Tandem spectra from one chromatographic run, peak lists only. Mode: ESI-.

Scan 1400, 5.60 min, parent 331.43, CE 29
313.29	999
331.24	242
314.32	220

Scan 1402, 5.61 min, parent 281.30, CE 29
281.08	999
263.22	889
264.19	102
261.09	47
96.77	41
221.15	24
265.14	21
148.87	16
160.13	15
137.94	15
219.08	15
169.17	14
193.37	12
235.21	11
191.12	11
245.43	11
122.92	10

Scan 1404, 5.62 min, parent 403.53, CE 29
387.34	999
313.23	812
388.33	314
314.26	172
331.17	154
148.86	111
332.27	45
385.48	23
295.27	11
149.94	10

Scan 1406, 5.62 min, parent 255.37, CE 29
255.26	999
237.25	101
238.32	24
236.35	14
211.17	9
223.07	8
222.04	6
209.97	5

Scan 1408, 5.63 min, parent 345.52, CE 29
313.28	999
331.23	256
314.29	218
332.35	76
327.28	14

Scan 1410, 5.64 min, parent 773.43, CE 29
277.14	999
641.66	118
513.00	98

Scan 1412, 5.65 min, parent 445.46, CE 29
313.31	999
415.28	384
314.29	216
331.36	174
427.47	152
416.37	123
191.01	121
428.44	71
295.29	45
332.33	43
191.92	16
360.29	14

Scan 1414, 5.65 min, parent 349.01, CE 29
316.19	999
305.07	879
334.34	247
314.40	68
317.32	57
330.33	45
331.38	34
333.49	33
250.20	21
287.21	17
335.44	17
332.30	10

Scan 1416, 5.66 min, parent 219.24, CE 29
219.06	999
132.90	332
133.96	192
147.98	179
146.92	88
162.02	83
176.07	59
190.16	56
148.99	26
134.88	25
204.11	17
205.10	15
189.06	15
160.85	15
191.16	14
176.99	11
202.98	11
174.92	10
119.94	6
162.95	6

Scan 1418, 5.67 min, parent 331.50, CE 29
313.30	999
331.26	243
314.31	222

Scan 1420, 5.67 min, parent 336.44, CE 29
317.21	999
319.24	682
318.26	411
315.26	283
320.25	160
336.32	154
280.20	148
162.95	128
260.18	125
333.57	124
302.78	122
183.15	106
305.44	104
304.27	81
309.54	80
278.94	68
275.35	65
264.28	65
226.28	53
204.85	52
128.86	48
206.99	48
291.50	45
166.94	37
276.95	37
293.36	35
219.26	32
290.03	27

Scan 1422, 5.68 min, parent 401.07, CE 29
329.35	999
383.39	996
385.34	606
311.46	529
309.46	403
369.38	384
382.53	341
356.54	326
384.35	302
280.32	287
401.15	253
372.28	251
370.08	207
357.26	175
316.27	162
368.22	159
387.78	158
360.77	149
331.29	148
327.41	144
373.41	143
312.56	143
149.66	137
205.26	110
330.35	108
381.29	106
359.35	104
269.21	103

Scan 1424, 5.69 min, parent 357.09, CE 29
313.25	999
314.22	256
331.15	203
295.21	199
357.38	112
296.31	73
339.38	45
332.29	40
325.37	29
355.24	26
340.36	19
341.23	13
301.17	10

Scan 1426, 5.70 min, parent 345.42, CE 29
313.30	999
331.35	287
314.28	230
332.39	71
327.40	11

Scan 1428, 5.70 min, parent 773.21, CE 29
277.23	999
513.16	89
641.64	24

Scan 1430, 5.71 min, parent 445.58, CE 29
313.36	999
415.36	395
314.39	202
331.30	181
427.46	149
416.41	126
190.87	115
428.48	53
295.37	45
332.42	42
191.94	21
296.34	10

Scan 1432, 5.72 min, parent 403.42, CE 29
387.35	999
313.20	732
388.40	294
314.23	169
331.31	160
148.99	110
332.30	38
385.48	19
295.33	13
149.95	12

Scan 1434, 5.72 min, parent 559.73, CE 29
427.35	999
428.37	324
559.55	28

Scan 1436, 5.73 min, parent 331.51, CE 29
313.31	999
331.30	234
314.34	228

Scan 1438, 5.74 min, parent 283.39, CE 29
283.25	999
265.23	477
266.34	105
239.06	37
268.04	21
251.12	20
219.16	17
264.05	16
238.31	14
251.96	9
253.74	9
196.90	8
150.92	8
220.03	8
269.26	6
199.06	5
207.05	5

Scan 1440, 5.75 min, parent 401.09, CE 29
339.28	999
311.32	502
383.57	365
357.39	314
327.43	294
382.66	225
280.08	191
326.39	184
370.24	183
365.29	169
369.17	166
385.37	142
283.32	136
373.45	129
384.56	120
331.49	95
345.18	94
344.20	81
329.39	77
145.93	74
135.98	66
144.66	65
325.45	51
267.13	48
318.34	47
214.56	44
324.11	42
200.21	40

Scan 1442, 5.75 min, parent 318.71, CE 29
318.43	999
298.48	434
297.46	69
299.54	54
303.00	29
285.21	28
243.03	17
287.31	14
94.87	8
247.19	6

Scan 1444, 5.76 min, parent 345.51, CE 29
313.32	999
331.30	279
314.32	221
332.30	75
327.20	14

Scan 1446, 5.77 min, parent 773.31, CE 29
277.24	999
641.74	104
513.25	89

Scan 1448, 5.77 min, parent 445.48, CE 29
313.28	999
415.34	386
314.31	198
331.29	189
427.43	139
416.44	138
191.03	127
428.53	53
295.38	49
332.37	43
192.11	14
296.36	12

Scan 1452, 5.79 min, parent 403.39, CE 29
387.33	999
313.26	776
388.34	300
314.29	165
331.37	160
148.89	104
332.47	39
385.38	19
149.83	13
295.23	11

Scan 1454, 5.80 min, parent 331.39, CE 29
313.37	999
331.38	233
314.29	206

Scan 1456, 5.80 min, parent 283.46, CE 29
283.25	999
265.26	533
266.37	25
263.20	21
267.01	15

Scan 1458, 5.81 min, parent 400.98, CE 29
383.06	999
385.64	759
311.45	684
283.37	561
401.28	520
386.59	427
279.88	417
373.38	328
357.44	265
135.01	250
310.43	243
331.40	205
383.77	186
369.44	177
329.24	157
384.67	153
398.54	152
294.90	151
354.84	151
374.61	146
148.86	139
268.91	120
365.08	120
351.40	109
316.62	102
299.27	100
293.92	94
309.23	82

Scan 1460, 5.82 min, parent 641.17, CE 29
283.17	999
609.65	93
610.61	58
499.45	53
403.37	53
507.52	39
255.23	14
506.54	14
623.76	12
402.76	11
281.38	11
401.38	11

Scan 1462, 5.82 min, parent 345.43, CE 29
313.22	999
331.19	273
314.26	222
332.28	73
327.31	13

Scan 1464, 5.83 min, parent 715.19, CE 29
283.29	999
533.52	18
641.14	16
356.96	15

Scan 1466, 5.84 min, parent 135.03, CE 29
90.86	999
134.88	590
116.96	89
115.87	77
102.88	59
103.79	31
105.95	29
106.74	22
88.84	22
60.69	20
114.82	20
104.86	17
72.73	16
74.79	15
101.63	13

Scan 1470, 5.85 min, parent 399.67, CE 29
383.54	999
367.28	865
386.47	559
382.35	342
381.38	268
385.36	223
328.74	163
353.28	159
373.31	154
310.52	111
301.45	111
356.27	85
366.60	85
379.09	84
380.18	80
371.28	80
283.39	74
150.99	69
296.18	64
355.34	53
357.43	43
368.02	33

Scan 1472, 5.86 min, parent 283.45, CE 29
283.14	999
265.19	452
266.24	221
207.13	27

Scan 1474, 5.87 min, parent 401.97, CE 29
356.89	999
387.40	808
313.42	418
283.27	312
355.92	133
331.38	113
148.76	85
385.24	21
295.18	13

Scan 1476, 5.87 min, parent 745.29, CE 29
277.16	999
249.14	460
513.19	108
485.04	59
279.26	41
255.20	33
489.34	14
415.22	14
253.15	10

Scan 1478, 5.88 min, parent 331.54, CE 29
313.39	999
331.40	238
314.35	190

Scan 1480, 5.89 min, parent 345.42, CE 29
313.27	999
331.30	267
314.24	234
332.25	70

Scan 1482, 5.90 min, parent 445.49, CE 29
313.29	999
415.44	370
314.29	204
331.23	171
427.42	126
416.39	121
190.99	117
428.38	54
295.35	51
332.29	41
192.11	15
296.36	10

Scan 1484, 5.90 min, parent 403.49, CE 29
387.39	999
313.23	814
388.34	322
314.32	177
331.32	154
148.93	101
332.22	42
295.26	22
385.38	20
149.86	13

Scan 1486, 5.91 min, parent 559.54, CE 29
427.37	999
428.41	325
559.58	17

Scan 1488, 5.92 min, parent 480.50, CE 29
409.45	999
424.31	693
425.32	200
410.45	183
408.60	94
423.50	87
437.40	41
421.33	26
422.53	13
438.38	12

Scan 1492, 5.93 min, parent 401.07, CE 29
311.23	999
401.08	956
385.49	431
383.23	406
382.56	385
384.42	380
267.18	347
280.07	341
269.10	305
145.91	266
295.06	210
327.32	207
258.91	189
300.24	189
364.77	183
386.43	169
373.40	167
359.27	143
357.26	139
368.45	136
283.26	124
166.66	112
340.19	103
250.21	103
326.34	101
369.17	94
372.15	94
149.94	91

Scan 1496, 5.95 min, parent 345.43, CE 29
313.29	999
331.32	277
314.25	239
332.29	81
327.36	12

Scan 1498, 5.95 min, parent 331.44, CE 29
313.24	999
331.31	254
314.23	232

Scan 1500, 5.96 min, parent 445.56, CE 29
313.21	999
415.31	413
314.23	209
331.19	179
427.44	144
191.02	129
416.40	125
428.52	55
295.31	53
332.32	41
192.07	18
296.29	10

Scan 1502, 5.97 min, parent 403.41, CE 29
387.37	999
313.36	789
388.37	299
314.35	155
331.30	143
148.78	116
332.43	42
385.40	19
295.45	13
149.89	11

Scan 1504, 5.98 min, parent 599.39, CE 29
541.40	999
581.42	752
523.58	50
563.58	24
539.41	11

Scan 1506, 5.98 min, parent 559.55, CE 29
427.37	999
428.36	332
559.49	14

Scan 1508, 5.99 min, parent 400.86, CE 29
311.40	999
400.83	799
383.41	795
368.12	447
280.13	433
384.12	340
283.44	333
353.49	306
309.21	267
382.44	251
326.33	247
369.29	239
357.28	236
312.39	220
387.87	213
160.11	211
256.97	197
354.50	181
385.53	177
269.14	176
371.37	167
205.17	160
161.05	157
392.10	153
296.38	152
374.61	150
256.14	120
148.72	117

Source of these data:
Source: Nicotiana tabacum
Strain: White Burley
Method: LC-MS negative ion mode, Thermo LTQ
Material: leaf
Study: M-CMV infected Nicotiana tabacum
Accession: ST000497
